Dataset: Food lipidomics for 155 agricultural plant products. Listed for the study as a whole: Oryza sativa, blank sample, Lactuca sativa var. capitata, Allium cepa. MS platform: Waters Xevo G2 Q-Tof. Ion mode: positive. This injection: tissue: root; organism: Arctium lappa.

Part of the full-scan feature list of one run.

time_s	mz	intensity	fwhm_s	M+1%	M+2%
778	1275.725	5.5e2	4	-	-
778	151.124	3.1e2	1	-	-
778	167.014	4.6e2	4	-	-
779	118.087	3.7e2	7	-	-
779	1276.373	4.3e2	8	-	-
779	1276.050	5.6e2	7	-	-
780	713.489	3.7e2	2	-	-
780	1276.708	2.9e2	3	-	-
781	1276.065	3.8e2	3	-	-
781	146.983	2.8e2	4	-	-
781	170.129	5.9e2	5	-	-
781	118.093	4.1e2	2	-	-
782	125.985	4.8e2	3	-	-
782	140.001	4.9e2	1	-	-
782	691.516	3.9e2	1	-	-
783	147.932	8.1e2	17	-	-
783	714.524	4.0e2	1	-	-
783	146.979	2.9e2	2	-	-
783	118.084	2.9e2	2	-	-
783	167.013	2.7e2	3	-	-
784	144.984	8.5e2	4	-	-
785	1276.035	5.6e2	4	-	-
785	128.108	2.9e2	1	-	-
786	146.977	5.0e2	2	-	-
786	690.496	3.1e2	3	-	-
786	1276.393	3.8e2	2	-	-
786	690.512	2.9e2	2	-	-
786	118.088	3.6e2	6	-	-
787	714.513	3.6e2	4	-	-
787	171.149	2.9e2	3	-	-
787	200.057	5.7e2	2	-	-
788	146.984	8.5e2	3	-	-
788	688.483	3.1e2	1	-	-
788	1276.370	3.1e2	1	-	-
788	147.936	7.0e2	3	-	-
788	170.127	6.2e2	2	-	-
789	188.959	6.5e2	4	-	-
789	1281.715	3.4e2	2	-	-
790	714.483	3.0e2	1	-	-
790	1275.715	3.1e2	2	-	-
